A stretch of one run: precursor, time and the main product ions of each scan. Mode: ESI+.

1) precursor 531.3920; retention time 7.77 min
<peaks>
531.3859 , 999
329.1103 , 101
460.7899 , 99
311.3219 , 97
211.1316 , 93
327.9126 , 91
166.0610 , 85
465.3598 , 83
478.1772 , 80
529.0573 , 78
197.0756 , 76
299.1864 , 76
195.0940 , 74
423.1199 , 74
449.2169 , 74
207.0621 , 72
257.8733 , 72
271.0620 , 72
283.1544 , 72
299.0487 , 72
315.1262 , 72
529.3158 , 54
</peaks>

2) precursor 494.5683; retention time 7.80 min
<peaks>
494.5641 , 999
226.9487 , 173
109.1029 , 145
288.9194 , 136
293.1376 , 134
323.1903 , 132
491.2950 , 127
133.9839 , 125
209.1166 , 125
297.1278 , 125
297.0866 , 123
138.0716 , 121
293.2197 , 119
361.2465 , 116
253.0729 , 114
141.0365 , 112
311.1434 , 110
345.0634 , 110
187.0663 , 108
456.3615 , 108
449.1789 , 105
123.1117 , 103
199.0363 , 101
269.2758 , 99
195.0625 , 97
254.2806 , 97
329.1861 , 97
413.0558 , 97
137.0608 , 94
178.0952 , 94
237.1152 , 94
411.1946 , 94
261.0857 , 92
387.0991 , 92
431.0459 , 92
457.3272 , 92
</peaks>

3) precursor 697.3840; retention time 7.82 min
<peaks>
697.3763 , 999
351.1781 , 297
251.1235 , 247
579.3080 , 129
355.1742 , 127
465.2453 , 120
365.1922 , 105
352.1780 , 92
369.1893 , 81
483.2522 , 81
255.1201 , 74
237.1091 , 73
469.2463 , 68
353.1813 , 53
470.2411 , 53
367.2040 , 50
366.1982 , 48
241.1047 , 46
581.3232 , 46
466.2519 , 44
150.0127 , 41
583.3204 , 40
360.1277 , 39
337.1675 , 38
141.0525 , 38
208.1375 , 36
577.8829 , 36
137.0637 , 34
218.9268 , 34
317.1681 , 32
158.8091 , 31
497.2970 , 31
211.0738 , 30
695.4193 , 30
115.0741 , 29
223.0958 , 29
</peaks>

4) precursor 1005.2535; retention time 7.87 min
<peaks>
193.0498 , 999
1005.2462 , 835
385.0891 , 671
429.1152 , 509
386.0951 , 228
430.1200 , 200
577.1370 , 175
194.0560 , 151
237.0760 , 148
149.0255 , 124
341.0670 , 99
203.1116 , 77
844.2040 , 74
961.2155 , 72
428.8256 , 69
963.2242 , 69
710.7631 , 68
732.4373 , 63
578.1307 , 62
731.4249 , 62
914.6818 , 62
243.9461 , 59
403.0930 , 59
888.7439 , 56
891.8855 , 56
985.4340 , 54
934.3314 , 53
343.0733 , 51
387.0981 , 50
530.8640 , 42
</peaks>

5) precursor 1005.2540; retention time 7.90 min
<peaks>
1005.2413 , 999
193.0490 , 503
429.1184 , 474
385.0878 , 452
386.0964 , 311
359.0838 , 207
430.1165 , 195
149.0209 , 188
341.0656 , 150
194.0527 , 113
577.1321 , 111
226.9502 , 106
193.8670 , 104
778.2097 , 89
195.0573 , 80
385.0494 , 80
630.2207 , 79
953.3651 , 79
431.1451 , 75
385.1705 , 74
736.8276 , 74
897.6534 , 72
243.9427 , 68
961.2243 , 68
391.2764 , 67
401.2325 , 67
471.2341 , 67
389.3025 , 65
432.1328 , 63
637.8082 , 63
942.7020 , 63
301.0721 , 62
313.0411 , 62
518.2943 , 62
719.2829 , 62
342.0826 , 60
</peaks>

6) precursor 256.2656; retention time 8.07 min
<peaks>
256.2633 , 999
223.1194 , 31
102.0925 , 30
238.1151 , 29
191.1882 , 26
237.2375 , 26
218.1380 , 24
250.0957 , 24
183.8090 , 22
171.0035 , 21
179.1405 , 21
107.0831 , 21
108.0556 , 21
130.1231 , 21
149.9370 , 21
189.1599 , 20
98.0194 , 20
213.9110 , 20
118.9319 , 19
119.9194 , 19
158.9344 , 19
207.1707 , 19
254.0678 , 18
131.0009 , 18
146.0458 , 18
128.9610 , 17
181.0770 , 17
</peaks>

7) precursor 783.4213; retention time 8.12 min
<peaks>
783.4130 , 999
351.1776 , 88
337.1594 , 75
665.3508 , 60
451.2300 , 57
555.2706 , 48
551.2786 , 45
241.1082 , 41
565.2973 , 41
237.1091 , 40
255.1196 , 38
455.2285 , 33
569.2911 , 33
323.1485 , 29
223.0923 , 26
441.2069 , 26
465.2402 , 25
566.2899 , 25
781.5185 , 25
355.1669 , 25
469.2367 , 24
365.1977 , 23
352.1852 , 22
211.1429 , 21
570.3046 , 20
338.1590 , 20
455.3284 , 20
666.3456 , 20
226.9492 , 19
341.1554 , 18
341.2140 , 18
779.5221 , 18
99.0427 , 18
778.0266 , 18
353.2495 , 17
353.1687 , 16
</peaks>

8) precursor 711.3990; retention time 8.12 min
<peaks>
711.3890 , 999
251.1244 , 419
365.1942 , 367
479.2659 , 201
255.1217 , 194
367.2068 , 184
366.1974 , 162
368.2355 , 140
483.2577 , 128
226.9533 , 123
593.3312 , 117
369.2377 , 104
350.2622 , 93
263.8456 , 91
323.0612 , 89
417.2567 , 87
143.0264 , 86
170.1327 , 86
646.7463 , 86
582.3260 , 84
141.0505 , 82
252.1394 , 82
461.1697 , 82
139.0625 , 80
341.9018 , 80
288.9304 , 78
431.3182 , 78
637.8032 , 78
237.1088 , 76
669.7396 , 76
709.2992 , 74
397.1804 , 73
398.8918 , 73
627.4557 , 73
265.1404 , 71
708.3790 , 71
</peaks>

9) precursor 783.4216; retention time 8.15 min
<peaks>
783.4143 , 999
337.1628 , 108
351.1749 , 82
451.2299 , 70
237.1060 , 52
338.1627 , 50
452.2284 , 45
355.1715 , 45
665.3467 , 45
255.1208 , 32
226.9507 , 32
241.1012 , 31
437.2182 , 30
465.2551 , 28
455.2218 , 28
537.2725 , 28
223.0949 , 27
551.2823 , 27
565.2917 , 26
669.3580 , 25
781.5166 , 24
569.2926 , 21
352.1825 , 21
552.2679 , 21
158.9646 , 20
469.2447 , 20
456.2267 , 19
356.1741 , 18
470.2404 , 18
438.2203 , 18
651.3226 , 17
430.9116 , 16
327.1560 , 16
252.1396 , 15
444.2905 , 15
227.1121 , 15
</peaks>

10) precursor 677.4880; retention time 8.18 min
<peaks>
677.4794 , 999
280.1313 , 136
208.9737 , 89
336.1447 , 82
111.0804 , 80
468.2836 , 80
472.8991 , 80
267.1210 , 78
209.0802 , 76
185.1275 , 75
565.2066 , 75
606.3586 , 75
403.1886 , 73
674.3421 , 73
356.2851 , 71
158.9745 , 69
504.9019 , 69
579.2899 , 67
206.0465 , 65
</peaks>

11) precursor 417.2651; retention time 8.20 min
<peaks>
417.2604 , 999
202.1198 , 80
207.1363 , 79
313.1925 , 74
173.0527 , 72
249.1490 , 67
141.0268 , 63
335.2985 , 60
415.2515 , 60
</peaks>

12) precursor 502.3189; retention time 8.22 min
<peaks>
259.1541 , 999
304.1522 , 898
191.0904 , 384
358.2362 , 323
288.1559 , 263
305.1550 , 188
291.1404 , 130
204.1003 , 118
402.2248 , 115
260.1590 , 112
356.2159 , 104
297.1239 , 98
223.0869 , 95
359.2395 , 95
456.3109 , 79
500.0806 , 74
213.1111 , 70
283.1151 , 70
128.1056 , 69
346.1982 , 68
245.1315 , 67
341.2395 , 65
499.2897 , 65
292.1474 , 61
203.0090 , 60
289.1588 , 59
258.1438 , 57
302.1332 , 56
480.1370 , 56
404.1120 , 55
404.2353 , 55
151.0846 , 53
360.2383 , 51
169.0958 , 47
327.2169 , 47
183.0680 , 46
</peaks>

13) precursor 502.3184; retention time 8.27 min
<peaks>
358.2341 , 999
304.1524 , 791
259.1547 , 763
288.1562 , 699
260.1549 , 364
291.1462 , 333
305.1543 , 264
258.1505 , 163
192.0996 , 155
456.3047 , 150
202.1229 , 140
292.1443 , 131
404.2363 , 122
359.2341 , 111
356.2176 , 107
107.0358 , 106
403.2299 , 106
134.0593 , 105
402.2197 , 102
174.0867 , 100
191.0898 , 99
160.0747 , 97
316.1915 , 97
148.0736 , 94
149.0853 , 92
502.3232 , 92
204.0872 , 91
289.1572 , 91
205.1049 , 85
435.2105 , 85
217.1106 , 83
167.0654 , 82
223.0830 , 80
302.1382 , 78
230.1168 , 73
359.1725 , 72
</peaks>

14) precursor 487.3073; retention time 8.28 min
<peaks>
487.3025 , 999
245.1388 , 151
275.1338 , 99
210.0542 , 95
205.0849 , 91
450.1029 , 89
411.2455 , 85
485.3321 , 85
137.1353 , 83
480.2204 , 83
290.1430 , 81
226.9441 , 80
407.3718 , 80
377.0888 , 78
485.1221 , 76
269.0764 , 74
324.2752 , 74
167.0704 , 72
183.0698 , 72
198.0714 , 72
321.1289 , 72
240.1095 , 70
311.9507 , 70
485.1797 , 70
344.2248 , 66
207.0968 , 58
387.1465 , 58
</peaks>

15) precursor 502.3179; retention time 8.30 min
<peaks>
304.1529 , 999
259.1547 , 807
358.2353 , 516
288.1575 , 416
260.1578 , 164
291.1426 , 144
359.2361 , 138
305.1571 , 127
402.2263 , 123
191.0939 , 100
289.1597 , 80
148.0734 , 61
456.3036 , 60
258.1490 , 58
244.1312 , 51
356.2206 , 50
502.3152 , 49
192.0972 , 49
160.0741 , 44
457.3074 , 43
316.1881 , 40
302.1384 , 37
403.2299 , 37
260.1223 , 35
204.0964 , 35
216.0953 , 34
177.0718 , 32
223.0803 , 32
283.1157 , 31
</peaks>

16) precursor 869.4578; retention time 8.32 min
<peaks>
869.4480 , 999
226.9503 , 110
455.2288 , 107
341.1499 , 104
359.0292 , 101
752.4005 , 97
551.2841 , 91
651.3380 , 88
299.2654 , 83
404.0804 , 79
272.1607 , 77
427.2195 , 77
825.7767 , 76
237.1035 , 73
353.2711 , 73
406.1555 , 73
442.2279 , 73
573.5034 , 73
368.2021 , 71
867.6987 , 71
319.2022 , 70
441.1893 , 70
711.3677 , 70
309.1322 , 68
494.5764 , 68
598.8827 , 68
329.1606 , 67
451.2392 , 67
797.4384 , 67
323.1543 , 65
328.1503 , 65
785.5062 , 65
811.8916 , 65
145.0473 , 64
536.1213 , 64
823.7590 , 64
</peaks>

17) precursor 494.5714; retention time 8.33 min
<peaks>
270.3087 , 999
301.1656 , 756
235.1362 , 715
310.8794 , 689
251.0882 , 662
251.1292 , 662
492.3497 , 662
479.4051 , 635
237.1426 , 608
239.2006 , 608
177.1084 , 594
351.2203 , 594
492.2719 , 594
147.1161 , 581
211.0878 , 581
437.2246 , 581
279.1229 , 567
281.0983 , 554
435.3082 , 554
169.1400 , 540
285.2782 , 540
326.8537 , 540
411.2212 , 540
137.0561 , 526
226.9435 , 526
315.1295 , 526
326.1236 , 526
237.1103 , 513
323.1472 , 513
335.1894 , 513
351.1569 , 513
424.8958 , 500
209.1090 , 486
280.1247 , 486
167.0678 , 473
128.1058 , 459
</peaks>

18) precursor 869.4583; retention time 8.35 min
<peaks>
869.4509 , 999
537.2606 , 92
437.2169 , 87
309.1342 , 79
351.1797 , 79
337.1623 , 78
323.1432 , 77
441.2091 , 70
455.2271 , 70
751.3817 , 69
551.2847 , 68
555.2792 , 67
637.3144 , 65
362.9215 , 64
451.2349 , 63
465.2427 , 61
423.1921 , 54
718.8029 , 54
641.2986 , 53
447.8887 , 52
649.2443 , 52
482.0626 , 51
237.1112 , 50
241.1067 , 50
387.1419 , 50
469.2550 , 49
634.2045 , 49
552.2903 , 47
867.5619 , 47
641.3520 , 46
256.1310 , 45
651.3434 , 45
762.2412 , 45
814.4228 , 45
372.2231 , 43
453.2245 , 42
</peaks>

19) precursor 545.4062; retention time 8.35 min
<peaks>
545.4035 , 999
279.2160 , 107
487.0923 , 101
463.1938 , 92
353.1289 , 90
193.0393 , 86
222.0534 , 86
418.2617 , 86
196.9916 , 80
226.9547 , 80
337.1929 , 80
367.2556 , 80
397.2678 , 80
365.2292 , 76
266.1850 , 74
518.2491 , 74
309.2077 , 72
489.2559 , 72
263.1252 , 70
306.8951 , 70
430.0916 , 70
487.2988 , 70
189.0833 , 68
307.1462 , 68
320.8578 , 68
543.3347 , 55
</peaks>

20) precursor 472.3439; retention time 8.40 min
<peaks>
472.3386 , 999
440.3102 , 34
173.1314 , 32
288.1600 , 30
357.2495 , 30
212.9981 , 27
240.1404 , 23
119.0470 , 22
174.1385 , 21
267.1667 , 21
165.0826 , 20
286.1462 , 20
211.1662 , 19
311.1497 , 19
315.1401 , 19
103.9531 , 18
341.1774 , 18
434.8433 , 18
289.1640 , 17
303.8450 , 17
293.2124 , 17
416.3427 , 17
174.8822 , 16
184.8813 , 16
265.9323 , 16
279.2360 , 16
358.2452 , 16
469.3614 , 15
375.2173 , 15
441.3224 , 15
</peaks>

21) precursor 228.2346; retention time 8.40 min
<peaks>
228.2321 , 999
210.2226 , 119
141.0553 , 82
197.1090 , 60
213.1462 , 60
211.8493 , 56
</peaks>

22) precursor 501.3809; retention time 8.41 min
<peaks>
501.3743 , 999
304.1480 , 287
259.1558 , 214
288.1519 , 156
205.1105 , 129
499.2939 , 121
358.2369 , 119
167.0694 , 116
289.1482 , 110
244.1232 , 108
362.9241 , 107
339.1725 , 102
146.0583 , 94
226.9513 , 94
153.0655 , 85
149.0270 , 77
210.9118 , 77
282.1471 , 77
291.1394 , 74
183.1883 , 73
185.0680 , 73
315.1378 , 73
435.1463 , 73
283.1187 , 71
284.3008 , 71
305.1607 , 71
195.0973 , 70
304.1784 , 70
390.4071 , 70
399.1982 , 68
467.8145 , 68
121.0620 , 67
213.0649 , 67
356.2026 , 65
366.2151 , 65
191.0892 , 63
</peaks>

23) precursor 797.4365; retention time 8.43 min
<peaks>
797.4304 , 999
351.1797 , 86
451.2263 , 83
337.1608 , 82
355.1723 , 54
369.1866 , 47
465.2461 , 44
469.2458 , 44
237.1107 , 39
255.1160 , 36
569.2966 , 32
251.1242 , 31
679.3644 , 30
226.9502 , 26
452.2346 , 25
583.3080 , 24
479.2545 , 24
470.2468 , 23
565.2957 , 23
466.2429 , 21
455.2270 , 21
684.3547 , 21
365.1966 , 20
483.2516 , 18
241.1024 , 17
683.3551 , 17
665.3281 , 16
366.1937 , 16
352.1772 , 15
469.0078 , 15
238.1087 , 14
417.1189 , 14
566.3079 , 14
551.3157 , 14
307.1464 , 13
570.2952 , 13
</peaks>

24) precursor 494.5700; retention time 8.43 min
<peaks>
494.5645 , 999
479.4056 , 124
245.1423 , 98
242.2950 , 97
421.2795 , 86
205.1134 , 83
237.1519 , 83
376.1735 , 81
220.9441 , 80
235.1364 , 80
138.0251 , 78
447.2616 , 78
327.2929 , 76
288.9182 , 75
394.2114 , 75
364.1424 , 73
195.0300 , 71
344.2283 , 69
424.1562 , 69
197.0840 , 68
228.1632 , 68
269.0896 , 68
393.2241 , 68
280.0349 , 66
365.1952 , 66
473.0077 , 66
491.3472 , 66
391.2650 , 64
341.0305 , 63
264.1272 , 61
270.3173 , 61
491.3116 , 42
464.3649 , 41
</peaks>

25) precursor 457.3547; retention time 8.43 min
<peaks>
457.3485 , 999
213.1102 , 111
400.0617 , 65
181.1629 , 61
285.2212 , 61
144.0878 , 59
351.8250 , 59
322.8611 , 57
150.1322 , 56
211.1055 , 56
306.1670 , 56
214.1179 , 53
286.1160 , 53
345.1373 , 52
432.3733 , 52
239.1330 , 51
333.2538 , 51
384.2808 , 51
393.2990 , 51
455.3370 , 51
237.1826 , 48
455.2864 , 47
316.1586 , 46
350.0875 , 46
227.0822 , 44
371.2563 , 44
439.3457 , 44
</peaks>

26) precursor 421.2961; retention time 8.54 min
<peaks>
153.0581 , 999
212.7890 , 929
419.3304 , 929
276.1714 , 789
419.4146 , 771
273.0447 , 753
383.2552 , 753
227.1691 , 736
288.9152 , 736
378.2712 , 736
210.0253 , 719
212.1072 , 719
263.2419 , 719
308.8824 , 719
383.1812 , 719
341.1884 , 701
257.0971 , 666
384.1676 , 666
406.3802 , 666
293.1375 , 648
295.1533 , 648
356.1801 , 648
358.1888 , 648
170.0913 , 631
180.1062 , 631
241.0789 , 613
309.2462 , 613
216.9330 , 578
418.2571 , 561
419.2760 , 561
419.2183 , 438
</peaks>

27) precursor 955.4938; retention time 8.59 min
<peaks>
955.4841 , 999
337.1598 , 88
437.2169 , 73
538.2713 , 59
837.4293 , 57
239.0684 , 54
737.3661 , 53
841.4154 , 53
547.1179 , 52
818.9509 , 52
209.0804 , 50
537.2627 , 50
623.3123 , 49
850.2057 , 48
401.1772 , 47
523.2405 , 47
539.2969 , 47
323.1413 , 46
304.1480 , 45
409.1898 , 44
605.3933 , 44
943.3510 , 44
823.2512 , 43
317.0369 , 42
453.5215 , 42
651.8693 , 42
385.1280 , 41
786.3507 , 41
309.0889 , 40
358.2943 , 40
443.2341 , 40
541.2700 , 40
738.3690 , 40
743.0925 , 40
752.3718 , 40
85.0998 , 39
</peaks>

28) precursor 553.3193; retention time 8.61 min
<peaks>
551.3664 , 999
167.0650 , 630
274.1507 , 602
323.1395 , 602
305.1747 , 588
492.7790 , 588
197.0193 , 575
269.1348 , 575
551.2979 , 575
204.0369 , 561
269.2099 , 561
398.1880 , 561
276.1444 , 547
355.1360 , 547
412.2221 , 547
481.2145 , 547
520.7934 , 547
539.5130 , 547
162.9514 , 534
506.9157 , 534
281.1378 , 520
431.2722 , 520
548.2066 , 520
247.0891 , 506
383.2740 , 506
453.2323 , 506
454.3898 , 506
165.0874 , 493
214.1146 , 493
235.1267 , 493
270.3181 , 493
303.1198 , 493
307.1562 , 493
423.2418 , 493
550.6138 , 493
215.0650 , 479
</peaks>

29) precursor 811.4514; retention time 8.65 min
<peaks>
811.4434 , 999
465.2463 , 285
469.2367 , 183
579.3088 , 144
479.2654 , 143
226.9538 , 142
365.1926 , 137
351.1733 , 111
553.2535 , 108
251.1278 , 89
693.3758 , 89
694.3572 , 74
593.3155 , 71
369.1800 , 70
573.7457 , 69
421.2378 , 68
455.2412 , 65
458.2887 , 65
197.1171 , 64
583.3018 , 61
540.8777 , 59
809.5366 , 59
608.4272 , 58
417.2888 , 56
160.0754 , 55
427.9185 , 55
467.5439 , 55
693.4128 , 55
763.8015 , 55
366.1937 , 54
430.9222 , 54
699.3908 , 54
153.0160 , 52
248.0599 , 52
580.3056 , 52
581.3018 , 52
</peaks>

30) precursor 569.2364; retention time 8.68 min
<peaks>
569.2297 , 999
362.9247 , 176
567.3764 , 106
226.9516 , 100
293.1734 , 93
430.9101 , 77
567.2873 , 77
294.9380 , 70
458.2544 , 67
283.1144 , 66
200.1015 , 65
180.9857 , 62
514.4086 , 62
253.1482 , 60
272.1996 , 59
252.1328 , 57
477.1495 , 57
237.1514 , 56
402.8283 , 56
332.8099 , 55
363.9272 , 55
376.1958 , 55
500.2384 , 55
89.0554 , 54
169.0492 , 54
207.0960 , 54
220.1028 , 54
279.1590 , 54
367.1215 , 54
368.1900 , 54
251.1296 , 52
369.1684 , 52
435.2285 , 52
527.3681 , 52
567.5883 , 52
155.0489 , 51
</peaks>

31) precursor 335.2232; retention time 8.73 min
<peaks>
335.2186 , 999
235.1310 , 110
333.2371 , 97
224.1017 , 69
270.8719 , 69
333.2743 , 69
173.0555 , 68
296.1508 , 66
250.9148 , 65
333.1768 , 65
216.9200 , 61
293.6830 , 61
295.1822 , 61
333.3337 , 61
220.9356 , 59
229.1925 , 59
237.1825 , 58
198.9576 , 56
231.9063 , 52
268.9949 , 52
332.9995 , 52
184.8921 , 49
237.1427 , 49
</peaks>

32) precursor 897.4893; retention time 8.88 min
<peaks>
897.4819 , 999
337.1628 , 56
351.1785 , 49
226.9527 , 45
783.4077 , 43
565.2942 , 40
451.2342 , 38
555.2747 , 36
465.2413 , 35
779.4185 , 34
437.2148 , 33
455.2228 , 30
666.3575 , 30
680.3707 , 28
469.2389 , 27
579.3093 , 27
665.3467 , 26
679.3692 , 26
522.6049 , 24
563.2228 , 23
453.2210 , 23
338.1646 , 22
786.6959 , 22
551.2802 , 21
251.1340 , 21
784.4156 , 21
355.1765 , 21
424.9071 , 20
683.3524 , 20
583.3024 , 19
670.3580 , 19
735.4467 , 19
683.4373 , 18
780.4094 , 18
366.2004 , 17
569.2915 , 17
</peaks>

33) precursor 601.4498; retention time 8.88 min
<peaks>
601.4448 , 999
403.2491 , 138
398.1827 , 134
411.1935 , 119
519.3334 , 119
599.3663 , 119
353.2043 , 100
360.0713 , 98
189.1274 , 96
226.9400 , 96
426.3279 , 96
351.2358 , 94
253.0731 , 92
353.1257 , 92
556.6990 , 92
194.9330 , 90
431.0628 , 90
279.0934 , 88
404.2170 , 88
556.1074 , 88
589.3992 , 88
224.0215 , 85
283.1144 , 85
430.9058 , 85
539.3528 , 85
221.1205 , 83
560.3113 , 83
569.3555 , 83
288.9208 , 81
383.1614 , 81
415.0853 , 81
307.1537 , 79
179.1035 , 77
328.8001 , 77
232.9443 , 75
334.0285 , 75
</peaks>

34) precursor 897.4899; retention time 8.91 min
<peaks>
897.4866 , 999
451.2329 , 112
351.1799 , 110
569.3010 , 94
337.1606 , 70
469.2431 , 68
683.3586 , 53
565.2969 , 50
570.2920 , 44
779.4199 , 43
665.3463 , 43
452.2327 , 43
551.2908 , 37
669.3390 , 33
237.1089 , 32
894.5038 , 31
465.2388 , 27
356.1806 , 27
288.9191 , 26
297.1762 , 25
684.3638 , 24
437.2122 , 23
895.4257 , 23
700.8549 , 22
563.2351 , 22
235.0665 , 21
583.3120 , 21
355.1822 , 20
420.8839 , 20
734.5026 , 20
485.2808 , 20
666.3499 , 20
365.2107 , 19
779.2668 , 19
223.0961 , 19
455.2266 , 18
</peaks>

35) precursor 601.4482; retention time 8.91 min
<peaks>
601.4429 , 999
403.2438 , 112
599.3492 , 112
599.3954 , 96
520.3637 , 92
569.8556 , 89
413.2222 , 87
599.1663 , 83
352.1744 , 80
235.0878 , 78
291.1614 , 78
446.2904 , 78
179.0689 , 76
213.1088 , 76
451.6759 , 76
180.1091 , 74
297.2311 , 74
599.1176 , 74
185.1225 , 72
503.1289 , 72
581.3240 , 72
321.2328 , 71
92.0576 , 67
226.9482 , 67
327.2106 , 67
359.2184 , 67
551.3398 , 67
239.1394 , 65
285.2182 , 65
349.1613 , 65
379.3694 , 65
424.2593 , 65
278.1500 , 63
328.9193 , 63
567.1358 , 62
</peaks>

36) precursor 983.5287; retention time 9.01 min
<peaks>
983.5215 , 999
226.9490 , 189
337.1594 , 162
537.2620 , 154
979.5454 , 136
351.1672 , 119
174.0258 , 114
181.0452 , 114
565.2910 , 114
639.3332 , 112
355.1782 , 103
551.2957 , 103
457.3700 , 99
846.2297 , 97
433.0733 , 94
441.2086 , 92
527.1915 , 92
651.3219 , 92
472.4325 , 90
555.2774 , 90
767.1792 , 90
437.2051 , 88
451.2231 , 88
513.2327 , 88
680.3103 , 88
251.1201 , 86
765.4095 , 86
341.1527 , 83
223.0900 , 81
237.1092 , 81
522.2311 , 81
551.7462 , 81
779.4219 , 81
669.3628 , 79
797.6866 , 79
840.8249 , 79
</peaks>

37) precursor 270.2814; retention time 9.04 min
<peaks>
270.2786 , 999
223.2175 , 54
190.0725 , 53
254.2867 , 46
</peaks>

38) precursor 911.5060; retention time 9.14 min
<peaks>
911.4967 , 999
565.2947 , 74
465.2459 , 69
793.4280 , 59
451.2275 , 48
365.1942 , 48
369.1879 , 48
251.1241 , 47
237.1075 , 43
584.3051 , 40
697.3732 , 39
226.9509 , 35
569.2923 , 35
469.2447 , 35
351.1771 , 33
466.2415 , 32
583.3124 , 31
794.4321 , 31
352.1792 , 27
679.3764 , 26
566.3120 , 25
579.3159 , 25
355.1639 , 24
495.5626 , 24
683.3634 , 24
580.3106 , 24
252.1234 , 23
717.7786 , 20
158.9645 , 19
641.1452 , 19
680.3711 , 18
693.3792 , 18
337.0211 , 17
447.9055 , 17
909.5161 , 16
445.2977 , 16
</peaks>

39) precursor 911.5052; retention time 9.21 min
<peaks>
911.4961 , 999
583.3036 , 67
565.3009 , 64
251.1257 , 56
337.1579 , 52
226.9511 , 52
551.2878 , 51
679.3628 , 48
351.1745 , 47
451.2308 , 44
665.3546 , 42
431.9264 , 39
597.3433 , 38
666.3467 , 35
683.3626 , 34
255.1178 , 32
566.3024 , 32
470.2456 , 32
483.2573 , 32
452.2402 , 31
469.2398 , 31
779.4117 , 31
237.1154 , 28
437.2132 , 28
355.1716 , 27
698.3704 , 27
450.9184 , 27
465.2430 , 27
569.2855 , 27
213.1201 , 26
579.3220 , 25
353.1852 , 25
697.3865 , 24
453.2586 , 23
886.5319 , 23
752.3777 , 22
</peaks>

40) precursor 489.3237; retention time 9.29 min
<peaks>
489.3182 , 999
403.2443 , 534
404.2502 , 202
445.2932 , 90
417.2591 , 87
375.2480 , 65
487.3001 , 37
288.9191 , 36
418.2686 , 36
487.3457 , 35
463.2797 , 32
217.9883 , 27
405.2572 , 26
260.1346 , 25
333.1739 , 24
333.2865 , 22
243.1757 , 22
393.2241 , 22
487.2130 , 22
197.1227 , 21
275.2098 , 21
270.7900 , 21
448.2471 , 21
216.9205 , 20
362.2118 , 20
109.0239 , 20
149.0489 , 20
242.2950 , 20
275.1768 , 20
406.2680 , 20
319.1383 , 19
97.0661 , 19
192.9427 , 18
262.9478 , 18
340.3692 , 18
346.8143 , 18
</peaks>

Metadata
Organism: Cyanobacteria
Instrument: maXis
Preparation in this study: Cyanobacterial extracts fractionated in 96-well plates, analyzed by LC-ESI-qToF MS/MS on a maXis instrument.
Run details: method: LC-ESI-qToF MS/MS, maXis
Study: Cyanobacteria
